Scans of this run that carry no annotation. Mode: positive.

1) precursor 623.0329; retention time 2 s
457.978|26.8 477.985|33.7 540.008|74.4 623.031|100.0

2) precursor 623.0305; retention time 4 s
475.999|40.7 477.984|33.6 540.003|88.6 623.028|100.0

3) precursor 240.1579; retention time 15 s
91.052|25.0 93.068|16.2 103.054|24.8 117.057|5.7 118.063|8.9 120.079|21.1 121.062|61.5 122.067|13.1 130.064|50.8 131.071|21.6 133.049|27.9 135.062|6.2 148.074|100.0 149.077|14.7

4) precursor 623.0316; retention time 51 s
413.980|21.2 477.994|41.4 540.003|96.8 558.017|32.2 623.028|100.0

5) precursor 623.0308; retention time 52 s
351.954|16.0 413.986|13.4 415.975|15.5 455.988|33.5 477.988|37.3 539.999|100.0 558.014|45.3 623.029|71.7

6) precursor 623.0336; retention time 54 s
393.971|42.3 477.993|42.2 540.002|99.0 541.009|30.3 558.023|36.3 623.029|100.0

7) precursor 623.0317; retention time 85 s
229.953|15.8 288.142|19.4 351.961|22.2 352.951|14.3 368.156|15.4 393.965|22.6 394.971|13.5 413.970|16.4 475.991|16.3 477.983|34.3 480.930|12.8 540.008|89.9 558.009|26.9 623.029|100.0

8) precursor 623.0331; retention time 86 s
219.137|9.8 245.084|9.9 277.080|10.9 351.963|12.4 393.973|21.9 413.975|10.1 455.990|20.0 467.563|11.7 475.993|24.5 477.991|26.3 540.006|60.3 558.013|29.4 612.195|10.5 623.033|100.0

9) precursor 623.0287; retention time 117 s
290.925|15.9 332.997|12.0 351.963|13.1 352.946|10.0 393.975|11.8 413.976|10.9 455.986|13.9 457.981|10.0 477.986|24.1 540.008|100.0 541.033|12.7 558.053|12.6 596.814|9.9 623.029|60.4

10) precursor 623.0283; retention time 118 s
269.990|15.2 270.954|16.4 290.920|12.9 393.972|20.5 454.895|15.1 455.988|33.6 457.976|14.4 476.003|29.2 477.985|44.8 499.898|13.4 540.004|79.5 540.091|15.7 558.032|13.8 623.029|100.0

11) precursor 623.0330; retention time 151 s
136.062|13.9 201.120|14.1 246.915|14.5 351.959|19.4 371.971|14.5 375.057|16.7 392.055|15.3 393.967|15.6 413.967|19.9 455.983|31.0 457.992|15.3 540.012|90.9 558.011|30.0 623.031|100.0

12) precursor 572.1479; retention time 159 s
112.054|11.1 136.060|15.0 152.054|100.0 153.066|14.1 199.085|9.1 216.086|11.5 217.153|8.9 225.089|10.9 229.152|9.2 268.155|8.7 313.115|9.0 437.084|9.9 492.102|10.4 555.280|9.9

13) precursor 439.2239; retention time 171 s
110.073|37.8 136.071|23.7 143.118|40.0 156.074|21.0 215.139|100.0 221.099|30.8 227.101|33.4 267.107|34.6 354.168|81.7 354.675|26.8 356.149|22.6 378.140|23.7 396.149|41.8 424.144|29.9

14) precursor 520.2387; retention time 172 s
84.078|30.0 102.053|36.4 120.081|62.4 129.101|63.5 130.087|37.9 136.073|17.3 147.110|69.1 201.118|22.6 228.129|21.6 241.083|18.9 243.126|19.7 294.182|50.0 295.181|25.6 520.239|100.0

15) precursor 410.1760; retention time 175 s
110.071|34.3 120.079|33.4 129.101|69.7 136.073|47.7 138.052|21.9 143.118|42.7 166.084|33.1 181.060|38.7 199.070|33.3 201.122|100.0 217.083|50.6 229.150|24.3 245.083|28.0 386.186|48.1

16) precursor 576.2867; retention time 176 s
110.069|20.2 129.101|13.8 158.087|8.4 217.117|10.4 229.113|11.0 234.140|11.5 263.133|10.2 320.168|19.3 321.175|18.6 348.167|54.9 456.248|8.2 471.239|11.6 569.256|10.9 576.287|100.0

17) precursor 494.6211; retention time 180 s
129.101|63.4 136.073|40.5 187.108|37.5 203.096|28.4 215.135|54.4 223.156|30.1 230.115|44.9 230.159|33.7 244.162|28.1 263.143|37.5 268.141|48.0 365.205|30.6 399.236|55.7 456.288|100.0

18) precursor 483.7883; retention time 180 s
86.094|31.8 129.099|59.4 136.072|27.6 182.080|16.9 197.127|42.5 229.155|36.5 243.133|32.1 251.097|28.6 254.149|25.6 365.171|17.8 371.222|20.3 383.191|18.0 456.292|80.0 483.787|100.0

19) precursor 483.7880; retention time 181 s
86.097|22.9 120.076|31.5 129.098|33.6 136.074|27.3 186.117|25.0 197.126|25.4 205.120|19.2 229.115|25.5 229.152|20.1 243.131|52.4 251.103|27.0 254.146|30.2 456.288|100.0 483.788|88.2

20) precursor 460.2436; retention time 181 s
86.094|14.1 110.070|10.9 120.084|11.7 132.098|16.4 136.072|19.1 175.107|17.2 197.126|11.4 201.121|12.9 215.137|100.0 216.134|11.0 230.111|12.9 231.168|17.8 243.133|16.7 458.301|16.8

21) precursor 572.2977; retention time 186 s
129.069|41.0 129.100|69.7 132.097|45.1 183.147|44.2 203.099|66.3 229.151|82.7 231.095|100.0 244.125|43.5 464.726|89.4 507.773|66.6 569.314|43.5 570.279|41.9 570.330|47.5 570.796|44.4

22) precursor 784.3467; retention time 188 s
184.107|24.2 203.102|13.6 204.091|19.0 212.101|23.4 315.169|14.1 325.186|16.9 326.186|12.6 345.105|15.1 353.177|13.7 440.245|36.6 556.217|26.0 652.265|18.0 669.282|100.0 670.274|26.3

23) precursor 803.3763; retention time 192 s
414.232|16.0 415.253|61.0 424.223|23.1 472.277|14.6 555.211|29.2 559.310|22.2 573.213|23.5 640.279|14.0 650.279|34.9 668.286|71.9 669.289|16.5 686.293|31.7 687.299|19.9 803.376|100.0

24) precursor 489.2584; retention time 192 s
84.043|23.0 86.094|20.7 102.052|20.6 110.067|36.9 120.078|43.8 129.065|18.4 129.101|23.3 132.100|21.6 183.113|30.0 197.128|19.1 201.120|100.0 215.138|51.9 242.147|38.6 243.134|29.9

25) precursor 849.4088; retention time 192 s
260.213|4.1 263.139|4.7 300.150|4.2 348.164|14.7 349.171|5.0 387.179|4.3 429.203|4.1 445.243|4.6 502.245|19.3 503.266|4.0 560.247|6.0 661.290|7.1 808.007|6.3 849.408|100.0

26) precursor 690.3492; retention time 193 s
181.096|10.5 185.092|18.8 185.127|12.0 187.107|10.0 215.139|12.5 251.103|23.1 256.167|13.2 268.136|14.6 387.221|20.4 388.226|10.5 435.188|100.0 436.191|27.0 506.230|17.4 688.376|17.8

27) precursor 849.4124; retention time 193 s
132.105|3.9 204.087|4.6 229.123|4.8 263.141|4.9 348.169|13.5 371.156|3.9 502.256|16.3 617.283|4.9 640.306|4.0 661.290|4.4 808.003|8.4 846.402|4.9 847.461|8.1 849.410|100.0

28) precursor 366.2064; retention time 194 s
112.088|17.1 120.079|67.8 128.104|30.0 129.100|66.2 130.104|22.8 136.074|41.1 147.110|23.8 166.083|17.5 170.056|37.2 173.127|100.0 217.119|47.5 223.153|18.9 298.155|19.7 300.126|18.1

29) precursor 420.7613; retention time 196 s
120.079|67.2 129.101|57.4 136.074|66.2 143.118|100.0 147.113|39.1 150.055|25.4 187.147|38.4 199.178|42.0 201.122|27.1 225.098|24.1 249.125|33.2 284.122|65.4 307.675|50.1 397.214|35.2

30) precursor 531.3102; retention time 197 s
102.053|23.4 120.079|41.4 129.100|38.8 173.128|28.8 187.107|34.0 199.180|58.9 201.127|36.1 215.140|100.0 216.137|34.8 227.173|24.7 228.131|39.7 229.154|60.9 268.140|34.3 318.111|24.4

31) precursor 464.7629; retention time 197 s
86.094|59.6 120.079|100.0 129.099|39.7 130.048|44.9 166.087|60.2 173.127|56.8 189.125|46.2 215.139|44.1 231.112|56.2 263.139|67.3 277.115|44.3 279.133|61.7 292.679|46.2 299.168|64.5

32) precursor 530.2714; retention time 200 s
86.093|5.4 120.079|11.3 129.100|8.4 185.164|5.4 187.103|4.4 199.179|4.3 215.140|5.7 229.117|4.4 229.152|8.9 240.140|4.5 263.141|5.2 268.139|11.8 415.213|5.4 530.272|100.0

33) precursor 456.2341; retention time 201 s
86.093|38.6 110.069|41.4 120.078|78.8 129.098|30.0 136.074|83.4 185.166|29.9 197.125|25.3 201.121|59.0 209.101|42.3 215.141|70.2 229.116|75.5 229.152|100.0 231.175|25.6 243.130|29.0

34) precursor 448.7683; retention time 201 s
86.095|11.1 110.068|17.4 120.078|20.1 129.102|12.9 132.100|9.6 201.125|8.7 240.140|8.7 243.135|8.9 268.141|21.6 327.703|20.2 392.225|65.6 392.724|27.0 403.227|9.6 448.769|100.0

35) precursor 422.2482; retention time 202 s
120.076|22.1 129.100|100.0 136.075|26.2 166.086|17.1 173.089|37.6 186.122|49.5 201.086|13.5 249.127|17.4 265.127|16.4 283.139|25.6 300.164|32.6 340.188|13.8 395.241|15.9 413.249|21.2

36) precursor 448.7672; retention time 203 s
86.096|9.6 120.077|12.5 129.100|11.0 132.099|6.9 136.071|9.2 229.153|9.1 268.143|9.1 302.167|7.8 327.701|14.5 381.219|12.4 392.227|60.2 392.729|23.3 393.228|9.5 448.766|100.0

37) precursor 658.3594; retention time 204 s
187.103|27.8 215.137|22.5 229.150|19.6 263.137|18.9 279.133|65.7 415.224|19.4 415.251|18.2 421.262|18.9 435.245|22.8 508.764|29.1 509.273|37.5 656.298|26.7 656.345|47.2 658.353|100.0

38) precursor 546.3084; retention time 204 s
110.069|27.2 120.078|51.7 145.095|77.4 173.091|97.4 173.126|56.5 185.164|25.5 187.104|25.5 187.139|23.1 200.138|34.1 201.123|80.8 215.135|100.0 301.112|27.6 302.133|78.3 331.127|32.3

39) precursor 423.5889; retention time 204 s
129.101|68.2 186.122|100.0 196.104|21.5 265.131|23.7 267.180|47.3 282.156|23.3 283.137|44.6 285.187|31.8 299.206|20.0 311.132|18.6 369.250|22.2 398.276|66.6 413.246|28.5 418.266|22.5

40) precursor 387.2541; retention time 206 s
86.095|60.9 110.070|32.5 120.078|47.4 129.101|47.9 136.072|39.5 211.142|29.4 242.187|37.4 247.182|36.4 253.164|90.2 263.137|70.4 268.175|54.1 270.194|37.0 285.201|49.7 287.216|100.0

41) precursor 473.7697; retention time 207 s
86.094|23.2 120.079|100.0 177.100|27.4 200.137|28.6 201.121|66.0 203.103|27.1 215.137|42.4 229.118|31.7 229.154|37.2 231.099|45.9 245.184|48.9 246.181|28.6 456.318|81.0 473.768|26.1

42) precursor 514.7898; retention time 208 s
86.094|44.6 186.122|15.2 214.116|25.5 215.137|100.0 216.144|12.7 229.155|10.7 243.133|56.1 244.091|13.8 357.176|55.1 428.253|15.9 442.247|12.9 456.245|12.0 460.253|26.6 514.788|35.4

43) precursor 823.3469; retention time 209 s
201.124|32.8 229.118|25.8 280.125|38.5 284.197|25.7 286.137|48.2 316.113|43.0 409.167|26.6 415.179|29.3 526.214|27.1 544.225|43.0 658.271|36.0 659.252|29.5 806.325|42.5 823.349|100.0

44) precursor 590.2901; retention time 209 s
136.073|100.0 182.080|76.1 193.097|26.8 215.139|30.4 229.154|30.5 239.102|61.9 243.133|25.1 293.111|33.2 340.161|24.8 346.127|38.8 350.135|35.0 421.221|34.7 439.231|47.6 457.238|38.2

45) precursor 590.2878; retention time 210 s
136.074|96.9 182.080|76.0 193.094|15.6 239.104|100.0 240.104|16.4 293.111|32.8 322.150|20.1 340.162|20.9 350.134|32.0 351.139|13.5 368.146|15.3 421.216|35.0 439.232|63.0 440.230|12.8

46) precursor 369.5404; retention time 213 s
102.054|24.3 110.069|55.4 120.078|100.0 129.101|47.1 147.074|44.6 147.114|26.0 159.090|75.0 166.084|27.7 225.174|32.4 235.118|47.6 270.190|36.9 283.139|22.5 284.120|39.7 355.281|55.3

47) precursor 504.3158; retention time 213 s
84.079|7.0 120.079|13.0 129.103|18.8 130.103|5.8 136.072|8.1 159.091|8.5 183.148|6.4 201.121|9.9 228.129|5.9 229.154|8.2 242.131|5.6 263.138|100.0 264.138|11.4 376.231|6.0

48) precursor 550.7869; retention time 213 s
86.095|16.7 166.085|15.6 199.180|21.9 215.137|40.7 229.122|13.7 229.152|23.7 258.144|100.0 295.162|38.2 297.156|26.4 325.150|45.5 371.227|33.0 438.228|28.7 454.254|14.0 550.785|36.2

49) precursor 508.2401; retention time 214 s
86.094|50.7 110.070|42.8 120.079|53.6 129.100|37.9 136.076|22.1 159.094|23.3 173.129|23.4 184.072|43.0 185.055|36.9 185.165|26.3 201.122|69.7 202.079|100.0 230.076|88.5 263.142|28.0

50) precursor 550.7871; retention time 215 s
86.094|22.0 120.081|10.3 201.128|12.3 215.138|51.9 229.155|17.1 230.144|22.5 258.144|100.0 279.172|8.2 295.163|25.8 297.158|27.9 325.149|71.4 343.233|21.1 371.226|31.8 438.232|24.3

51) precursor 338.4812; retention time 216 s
84.077|28.9 86.094|40.6 120.076|35.5 127.084|27.3 129.101|100.0 155.080|27.3 159.095|17.2 199.107|24.5 226.151|29.7 227.161|15.9 240.131|38.5 241.134|16.5 260.200|29.9 283.170|18.4

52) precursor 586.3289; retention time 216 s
86.094|72.7 118.084|76.9 143.116|100.0 171.110|50.7 201.121|42.9 215.136|33.9 228.133|39.5 229.151|90.5 231.097|35.5 231.170|65.5 244.088|37.6 284.196|38.0 300.160|33.5 357.176|55.9

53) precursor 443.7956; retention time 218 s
110.070|33.4 120.078|40.3 129.101|27.3 185.163|41.7 187.140|31.4 197.125|26.5 199.179|34.0 215.138|74.6 229.153|100.0 230.158|26.8 263.137|71.4 303.727|51.9 361.254|24.8 443.793|54.2

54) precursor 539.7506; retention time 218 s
120.078|62.3 136.074|83.6 159.088|34.4 183.151|40.6 188.070|99.8 197.128|40.0 205.095|100.0 215.136|47.0 226.119|36.9 229.158|38.7 235.117|41.9 243.133|52.2 293.113|33.6 295.164|45.3

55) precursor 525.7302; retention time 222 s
86.093|18.1 129.103|100.0 130.063|36.2 159.090|40.2 187.104|21.9 199.085|33.0 240.133|31.7 256.105|19.2 260.196|58.8 273.133|100.0 274.131|23.0 301.129|35.2 389.241|27.5 525.734|24.0

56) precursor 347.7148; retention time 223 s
86.096|9.8 110.069|62.1 120.078|23.6 132.104|12.6 178.134|14.4 223.157|58.3 224.156|11.3 233.141|10.0 237.133|9.8 242.149|8.5 251.149|100.0 252.154|13.1 344.172|31.2 345.172|10.7

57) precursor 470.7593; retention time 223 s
120.080|100.0 129.101|21.9 171.108|21.2 187.108|21.0 201.120|19.6 215.137|37.1 233.162|77.6 243.132|41.7 248.160|27.3 261.160|24.3 282.145|26.8 349.202|31.6 446.259|83.8 447.263|36.5

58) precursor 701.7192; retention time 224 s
187.102|5.5 201.120|5.7 229.152|8.3 230.157|5.8 356.197|6.4 362.191|5.5 372.179|7.0 472.251|8.7 490.262|7.1 695.713|9.1 698.321|10.5 699.352|8.3 699.400|11.3 701.717|100.0

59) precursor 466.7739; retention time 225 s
86.094|13.0 120.079|22.2 136.075|10.1 169.095|22.1 183.111|9.5 201.122|100.0 229.115|27.8 260.195|16.7 282.178|19.2 302.148|12.5 331.235|9.5 332.157|15.8 428.286|53.8 429.285|9.4

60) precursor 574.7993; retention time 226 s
120.079|34.4 129.101|18.6 166.086|39.9 185.091|20.5 201.122|21.3 205.094|17.7 279.171|33.6 406.232|26.3 406.736|22.8 420.234|31.1 502.774|100.0 503.270|52.4 503.775|32.5 574.800|24.9

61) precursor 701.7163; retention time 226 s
187.104|29.7 202.083|34.0 215.136|73.4 228.135|60.0 229.147|62.1 341.215|34.2 384.219|41.3 431.242|37.7 442.268|35.6 446.235|38.1 456.227|43.9 490.269|43.3 570.281|40.2 701.715|100.0

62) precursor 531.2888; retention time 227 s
110.068|2.8 120.079|10.3 201.125|3.2 215.138|100.0 216.141|12.4 217.082|3.7 229.154|3.5 245.133|2.7 313.155|3.0 341.684|2.5 350.687|3.8 362.209|9.2 410.220|3.5 424.222|5.6

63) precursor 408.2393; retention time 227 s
104.052|22.2 120.078|30.3 129.102|57.1 136.076|18.6 183.149|39.7 201.118|22.4 211.140|31.3 237.134|16.2 254.160|38.7 326.168|100.0 327.174|16.1 367.245|30.7 373.235|17.8 401.220|17.7

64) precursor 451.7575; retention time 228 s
86.095|7.1 120.079|10.8 173.126|100.0 174.129|10.4 185.053|8.8 201.122|12.7 202.082|11.3 230.077|15.6 254.159|24.0 288.202|7.3 302.170|8.5 351.697|14.8 401.228|10.6 417.246|14.4

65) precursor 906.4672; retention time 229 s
136.059|9.4 242.150|9.7 261.154|10.1 415.216|9.4 556.716|10.6 661.304|10.6 703.369|10.8 861.131|13.7 861.382|24.8 873.626|10.9 902.501|63.4 903.499|72.5 904.520|39.3 906.463|100.0

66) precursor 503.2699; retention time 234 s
169.095|30.9 186.122|46.4 197.090|36.1 201.122|72.8 214.117|69.0 229.115|27.8 230.077|28.0 288.202|41.3 329.145|100.0 330.147|24.1 397.208|46.6 417.244|38.4 451.228|28.2 503.268|32.1

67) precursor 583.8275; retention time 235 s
129.100|23.1 132.099|26.7 200.137|25.1 228.131|37.9 229.154|59.5 233.146|50.9 324.153|21.7 390.229|21.1 517.324|21.5 581.330|100.0 581.659|81.7 581.995|25.8 582.253|21.6 582.315|23.9

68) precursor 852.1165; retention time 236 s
215.139|6.9 427.241|8.5 428.251|6.3 495.215|6.8 807.993|12.5 841.604|6.4 842.123|6.3 843.370|19.6 843.627|21.8 843.863|9.2 844.118|10.8 849.643|8.3 850.447|8.9 852.118|100.0

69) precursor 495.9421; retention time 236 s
86.094|40.0 120.078|88.6 129.101|37.9 199.181|23.7 201.086|25.1 201.118|24.4 215.137|25.6 244.086|39.2 258.107|37.7 287.132|23.9 294.182|74.3 383.218|31.6 396.152|100.0 495.944|59.0

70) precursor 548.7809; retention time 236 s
136.073|31.6 159.091|18.7 191.115|21.9 216.109|23.9 219.108|21.8 229.152|100.0 235.142|98.4 263.135|26.1 279.167|18.0 316.140|24.5 320.125|28.5 342.229|18.5 417.715|97.8 418.217|53.3

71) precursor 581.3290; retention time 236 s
129.103|43.2 187.144|21.2 203.136|41.3 205.095|23.2 215.139|25.0 226.117|32.6 229.156|25.3 233.149|29.1 270.108|19.8 446.782|21.6 496.361|100.0 523.210|22.9 575.653|22.5 581.323|61.1

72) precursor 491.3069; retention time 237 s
86.095|63.4 102.054|28.4 155.079|37.7 203.137|100.0 256.128|30.9 284.122|93.5 355.281|17.9 366.251|18.0 383.274|34.8 390.239|16.7 397.209|25.5 468.366|71.7 469.369|24.5 486.255|30.9

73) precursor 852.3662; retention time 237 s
215.132|3.8 495.228|3.2 648.651|3.7 843.612|3.8 844.868|3.2 845.588|3.2 846.338|4.2 847.894|3.4 848.122|4.4 848.977|5.5 849.159|4.6 850.393|4.5 850.447|4.1 852.363|100.0

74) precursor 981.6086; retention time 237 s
187.113|4.7 474.216|6.3 539.245|10.8 843.625|3.8 844.105|3.7 844.623|5.8 852.870|4.3 861.108|4.6 861.156|3.7 865.177|4.0 873.130|3.7 978.884|3.9 979.524|6.0 981.604|100.0

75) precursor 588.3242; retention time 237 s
120.078|33.3 215.135|13.8 229.150|26.8 231.095|25.8 231.167|12.2 233.163|100.0 261.159|27.2 344.180|34.0 458.243|13.2 460.249|16.1 529.781|17.5 573.337|37.2 574.341|12.4 588.328|33.7

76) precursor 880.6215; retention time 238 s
861.630|36.8 862.131|40.2 862.380|21.9 876.081|22.0 876.854|25.1 877.121|40.3 877.369|43.9 877.630|54.1 877.862|33.0 878.117|91.2 878.366|88.3 878.613|97.1 878.867|75.3 880.615|100.0

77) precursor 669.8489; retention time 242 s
120.078|100.0 166.086|43.4 215.138|11.5 227.100|18.5 263.136|22.0 313.152|58.3 314.158|10.9 355.268|12.5 374.168|10.2 441.276|12.0 539.250|30.1 587.814|9.9 667.362|9.9 669.844|41.1

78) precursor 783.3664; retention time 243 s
86.095|14.4 101.068|15.0 183.148|42.7 211.140|46.9 341.140|12.7 369.139|77.6 370.142|19.2 415.230|100.0 416.233|20.9 466.191|52.7 467.191|18.0 551.279|13.5 579.274|18.0 580.291|13.0

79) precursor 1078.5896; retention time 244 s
325.187|28.3 453.240|32.8 507.251|14.5 524.306|16.1 641.360|100.0 642.357|41.2 649.333|14.0 762.406|39.3 763.419|31.8 890.449|21.6 961.500|24.4 962.507|13.6 1074.943|14.9 1078.592|17.1

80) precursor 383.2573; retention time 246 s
83.045|13.5 86.096|28.8 115.073|12.0 120.077|38.1 127.047|13.0 213.219|15.2 239.081|21.1 266.126|11.4 298.150|16.4 299.086|11.4 304.210|100.0 336.145|14.2 346.217|13.2 357.199|11.9

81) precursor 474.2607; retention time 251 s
86.094|28.1 120.079|21.9 136.074|100.0 147.109|32.8 253.162|63.2 254.169|25.0 270.187|33.4 278.148|52.2 313.234|20.6 321.159|15.6 343.164|18.0 391.234|18.3 426.316|20.2 469.805|15.8

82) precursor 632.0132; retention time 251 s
120.079|8.6 136.075|7.8 173.127|8.5 200.137|8.7 229.151|20.1 270.190|8.8 278.152|12.8 342.231|8.6 498.295|12.7 545.757|6.8 554.321|11.2 626.353|7.6 627.026|7.7 632.012|100.0

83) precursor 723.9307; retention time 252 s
86.094|12.5 229.152|76.4 316.151|100.0 317.146|20.4 401.229|11.9 425.769|27.0 426.280|14.4 429.229|37.7 509.818|59.5 510.316|19.1 598.324|10.9 714.859|10.4 722.327|12.3 723.926|68.9

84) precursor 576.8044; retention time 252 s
120.078|53.9 219.148|100.0 220.148|18.1 230.074|8.4 247.143|34.5 248.148|8.7 288.202|8.7 300.155|8.9 361.182|8.5 362.201|8.9 476.217|15.4 564.314|38.3 565.314|15.2 576.801|25.2

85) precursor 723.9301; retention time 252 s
187.140|12.2 229.154|81.4 230.159|7.4 316.149|100.0 317.149|7.4 401.236|22.0 425.775|18.8 426.276|7.1 429.232|61.8 509.817|42.0 510.318|26.4 510.815|8.6 598.309|9.3 723.934|30.3

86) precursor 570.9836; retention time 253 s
86.094|19.3 129.099|45.9 136.074|35.2 199.178|29.9 213.122|18.3 227.173|34.7 229.151|40.4 245.123|23.9 258.143|100.0 287.131|18.8 340.259|20.2 343.226|18.5 362.202|53.5 570.985|19.9

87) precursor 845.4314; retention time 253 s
415.252|42.4 416.258|16.4 562.315|10.5 563.334|10.7 730.850|12.1 769.442|7.5 778.374|13.1 787.421|8.1 836.410|7.7 843.130|28.9 843.376|26.3 843.629|39.6 843.871|42.0 845.429|100.0

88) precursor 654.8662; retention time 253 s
136.074|9.4 173.123|7.7 185.161|16.7 215.137|18.2 227.096|15.8 229.160|8.9 245.126|7.7 298.139|12.9 341.211|9.1 441.313|8.8 526.328|12.3 548.792|100.0 549.287|41.1 549.789|17.8

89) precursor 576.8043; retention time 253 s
86.094|13.0 120.079|74.6 136.076|19.2 219.150|100.0 247.142|35.5 300.152|13.7 362.212|23.6 382.204|14.3 385.246|12.8 417.250|19.2 476.213|15.1 564.315|35.9 565.319|14.8 576.800|31.7

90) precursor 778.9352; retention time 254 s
213.155|16.7 229.155|34.1 342.202|32.1 343.202|9.5 439.292|11.9 441.265|48.2 489.274|9.7 553.304|28.6 554.300|13.1 560.348|9.2 588.335|30.1 589.343|20.4 776.932|9.6 778.932|100.0

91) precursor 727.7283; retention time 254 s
120.080|9.4 143.117|5.7 187.142|100.0 188.145|13.4 215.136|47.1 216.137|7.0 228.133|4.0 229.154|6.9 330.165|15.7 331.177|4.2 490.232|4.4 510.316|4.6 573.270|8.8 727.726|29.2

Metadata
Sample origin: Homo sapiens
MS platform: maXis
Clinical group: cystic fibrosis
Extract: ethyl acetate and methanol
Material: sputum
Method: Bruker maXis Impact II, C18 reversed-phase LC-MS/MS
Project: Longitudinal CF Sputum Samples
Repository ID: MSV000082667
